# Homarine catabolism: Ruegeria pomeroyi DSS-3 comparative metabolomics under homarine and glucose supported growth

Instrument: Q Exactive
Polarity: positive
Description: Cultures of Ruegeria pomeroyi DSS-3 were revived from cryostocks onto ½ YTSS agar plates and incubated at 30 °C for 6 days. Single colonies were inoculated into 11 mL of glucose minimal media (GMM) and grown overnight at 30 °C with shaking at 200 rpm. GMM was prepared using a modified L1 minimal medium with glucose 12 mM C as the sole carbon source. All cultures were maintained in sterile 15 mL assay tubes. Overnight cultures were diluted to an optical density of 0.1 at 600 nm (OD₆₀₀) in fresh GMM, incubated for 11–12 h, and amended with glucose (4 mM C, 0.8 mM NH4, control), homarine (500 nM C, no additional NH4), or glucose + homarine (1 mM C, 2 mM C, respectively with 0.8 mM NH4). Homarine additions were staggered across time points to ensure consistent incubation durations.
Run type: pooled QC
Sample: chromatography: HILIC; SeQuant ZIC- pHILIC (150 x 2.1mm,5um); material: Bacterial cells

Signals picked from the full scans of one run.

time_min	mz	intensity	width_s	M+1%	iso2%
2.40	61.0485	2.9e4	21	-	-
2.40	125.0381	2.4e4	41	-	-
2.40	212.0328	2.2e4	34	-	-
2.43	106.0867	1.4e5	70	-	-
2.43	144.9275	5.8e4	46	-	-
2.43	122.5473	1.8e4	58	-	-
2.43	226.2107	1.8e4	68	-	-
2.43	423.1833	1.7e4	6	-	-
2.45	127.0729	6.8e4	121	-	-
2.45	102.0343	1.8e4	32	-	-
2.51	96.0449	1.3e5	14	-	-
2.51	278.9032	2.5e4	36	-	-
2.53	114.5587	1.7e4	19	-	-
2.54	157.1700	5.7e4	98	-	-
2.54	89.0715	5.4e4	20	-	-
2.54	225.1966	1.7e4	9	-	-
2.62	81.0454	1.1e5	5	-	-
2.62	130.1592	1.1e5	30	-	-
2.62	60.0582	9.4e4	43	-	-
2.62	383.2176	1.7e4	99	-	-
2.64	137.0823	4.3e4	8	-	-
2.64	156.0769	3.8e4	4	-	-
2.64	69.0455	3.0e4	10	-	-
2.64	170.0925	2.1e4	10	-	-
2.64	149.0822	2.0e4	9	-	-
2.64	193.1076	1.9e4	18	-	-
2.65	85.0767	1.2e5	4	-	-
2.65	139.0503	3.4e4	20	-	-
2.70	62.0608	1.6e5	89	-	-
2.70	105.0451	6.4e4	159	-	-
2.70	186.1126	1.7e4	117	-	-
2.75	170.9699	4.5e4	13	-	-
2.75	211.9964	2.3e4	14	-	-
2.75	140.9591	2.2e4	33	-	-
2.77	151.0915	2.9e4	22	-	-
2.78	95.0245	1.6e5	12	-	-
2.80	115.0695	2.3e4	23	-	-
2.80	438.3790	1.9e4	101	-	-
2.80	259.1693	1.7e4	9	-	-
2.83	100.0762	1.5e5	46	-	-
2.83	164.1071	1.8e4	82	-	-
2.84	133.0635	2.7e4	17	-	-
2.91	97.0401	9.2e4	19	-	-
2.92	332.1622	2.8e4	79	-	-
2.94	284.1703	7.1e4	17	-	-
2.94	155.1067	1.7e4	26	-	-
3.00	95.0245	1.7e5	13	-	-
3.00	124.0871	1.6e5	4	-	-
3.00	117.0662	1.6e5	4	-	-
3.00	114.0665	1.5e5	4	-	-
3.00	103.0871	1.4e5	4	-	-
3.00	151.0975	1.4e5	4	-	-
3.00	128.0820	1.4e5	4	-	-
3.00	126.0664	1.4e5	4	-	-
3.00	122.0715	1.3e5	4	-	-
3.00	81.0454	1.3e5	37	-	-
3.00	154.0975	1.3e5	5	-	-
3.00	125.0824	1.1e5	4	-	-
3.00	84.0563	1.0e5	4	-	-
3.00	167.0929	1.0e5	4	-	-
3.00	69.0455	1.0e5	13	-	-
3.00	89.0715	1.0e5	4	-	-
3.00	139.0979	1.0e5	6	-	-
3.00	170.0925	9.8e4	6	-	-
3.00	156.0769	9.4e4	4	-	-
3.00	115.0869	9.1e4	4	-	-
3.00	136.0870	8.5e4	5	-	-
3.00	99.0670	8.4e4	6	-	-
3.00	127.0868	7.5e4	5	-	-
3.00	152.0819	7.4e4	5	-	-
3.00	131.0817	7.0e4	5	-	-
3.00	100.0510	7.0e4	4	-	-
3.00	153.0772	6.4e4	5	-	-
3.00	126.1028	6.2e4	4	-	-
3.00	142.0976	6.1e4	6	-	-
3.00	145.0972	5.9e4	4	-	-
3.00	142.0611	5.0e4	5	-	-
3.00	103.0507	4.8e4	5	-	-
3.00	96.0562	4.4e4	4	-	-
3.00	209.1027	4.4e4	4	-	-
3.00	99.0922	4.3e4	4	-	-
3.00	127.0616	4.2e4	4	-	-
3.00	141.0659	4.1e4	5	-	-
3.00	143.0816	3.9e4	8	-	-
3.00	267.1438	3.4e4	21	-	-
3.00	150.1027	3.3e4	7	-	-
3.00	139.0615	3.2e4	7	-	-
3.00	147.0766	2.6e4	7	-	-
3.00	148.0869	2.1e4	19	-	-
3.00	210.1340	2.0e4	18	-	-
3.00	234.1340	2.0e4	8	-	-
3.00	84.0450	1.9e4	25	-	-
3.00	161.0924	1.7e4	49	-	-
3.00	154.0597	1.7e4	22	-	-
3.02	168.0962	3.7e4	27	-	-
3.05	60.0582	8.6e4	18	-	-
3.05	80.9485	2.0e4	19	-	-
3.07	216.0662	1.2e5	18	-	-
3.07	305.1071	3.1e4	14	-	-
3.07	133.0636	2.6e4	14	-	-
3.07	202.2166	1.7e4	6	-	-
3.08	316.1883	8.7e4	156	-	-
3.08	144.0656	5.0e4	113	-	-
3.08	191.0133	3.7e4	19	-	-
3.08	383.3997	2.6e4	21	-	-
3.08	262.1245	2.4e4	24	-	-
3.10	131.0755	1.0e5	14	-	-
3.10	342.2024	2.2e4	25	-	-
3.10	360.3236	2.1e4	84	-	-
3.10	246.2429	1.7e4	17	-	-
3.10	335.1577	1.7e4	127	-	-
3.10	257.0632	1.7e4	42	-	-
3.11	153.0574	4.1e4	11	-	-
3.13	250.0511	1.6e5	23	11	12
3.13	275.1036	3.4e4	16	-	-
3.13	188.0320	2.2e4	43	-	-
3.13	176.0427	1.6e4	12	-	-
3.15	193.0948	4.0e4	34	-	-
3.15	121.0889	1.8e4	152	-	-
3.16	95.0245	1.7e5	13	-	-
3.16	139.0503	3.8e4	20	-	-
3.18	228.2323	9.2e4	93	-	-
3.18	317.1918	1.9e4	33	-	-
3.18	474.8938	1.8e4	35	-	-
3.19	397.2698	2.0e4	135	-	-
3.19	218.2116	1.7e4	27	-	-
3.19	199.1806	1.7e4	109	-	-
3.30	88.0763	1.7e5	17	-	-
3.30	69.0455	3.2e4	33	-	-
3.30	209.1537	1.8e4	99	-	-
3.38	149.9309	2.1e4	33	-	-
3.43	188.9577	1.1e5	62	-	-
3.43	125.0381	1.8e4	109	-	-
3.45	147.9312	1.9e4	37	-	-
3.46	167.1544	3.0e4	83	-	-
3.50	139.0502	5.5e4	4	-	-
3.51	279.0452	2.2e4	30	-	-
3.53	190.9574	1.1e5	58	-	-
3.53	151.1231	1.7e4	109	-	-
3.56	137.0822	4.2e4	5	-	-
3.56	150.0550	2.3e4	16	-	-
3.56	167.0928	2.2e4	8	-	-
3.56	150.1026	2.0e4	28	-	-
3.56	229.2356	1.8e4	17	-	-
3.61	88.0763	1.7e5	49	-	-
3.62	152.0675	5.0e4	15	-	-
3.62	168.0656	4.2e4	16	-	-
3.62	121.0399	4.1e4	29	-	-
3.62	125.0792	3.2e4	15	-	-
3.62	134.0966	2.2e4	137	-	-
3.64	127.0740	4.2e4	8	-	-
3.64	170.1003	3.2e4	28	-	-
3.64	347.3057	1.7e4	41	-	-
3.65	278.9033	3.1e4	28	-	-
3.67	154.0802	8.4e4	16	-	-
3.67	60.0582	8.2e4	64	-	-
3.67	133.0636	2.5e4	28	-	-
3.67	73.0655	1.7e4	12	-	-
3.69	134.0601	5.5e4	15	-	-
3.69	124.0759	3.0e4	20	-	-
3.69	224.1645	2.0e4	26	-	-
3.70	173.1002	3.4e4	14	-	-
3.70	97.0845	2.4e4	18	-	-
3.70	193.0085	1.8e4	13	-	-
3.72	172.0908	1.2e5	18	-	-
3.72	141.0659	8.2e4	18	-	-
3.72	306.1810	1.9e4	68	-	-
3.75	133.0636	2.4e4	15	-	-
3.76	282.1194	1.8e4	38	-	-
3.80	252.1092	1.2e5	30	-	-
3.81	189.0734	1.8e4	108	-	-
3.89	160.0605	7.1e4	28	-	-
3.89	231.9854	4.4e4	19	-	-
3.91	116.0709	6.4e4	29	-	-
3.94	154.0499	3.7e4	28	-	-
4.00	191.0704	2.2e4	6	-	-
4.00	95.0190	1.8e4	64	-	-
4.05	209.1021	3.8e4	27	-	-
4.05	124.1033	1.8e4	98	-	-
4.07	133.0635	2.5e4	11	-	-
4.07	469.9384	1.9e4	34	-	-
4.08	396.9161	2.0e4	109	-	-
4.08	226.1286	2.0e4	21	-	-
4.08	304.2845	1.9e4	180	-	-
4.08	137.0459	1.8e4	45	-	-
4.10	69.0455	2.2e4	10	-	-
4.10	391.9606	1.8e4	136	-	-
4.11	150.1126	7.3e4	10	-	-
4.11	315.3007	4.8e4	125	-	-
4.11	380.3371	1.8e4	89	-	-
4.11	342.2024	1.7e4	27	-	-
4.13	230.2479	8.7e4	66	17	-
4.13	161.1285	7.9e4	8	-	-
4.13	150.0776	3.6e4	22	-	-
4.13	216.0493	2.5e4	23	-	-
4.15	194.0674	1.3e5	23	-	-
4.15	244.2636	3.9e4	116	-	-
4.15	162.1108	2.2e4	23	-	-
4.15	136.1060	2.2e4	5	-	-
4.15	135.0666	2.2e4	15	-	-
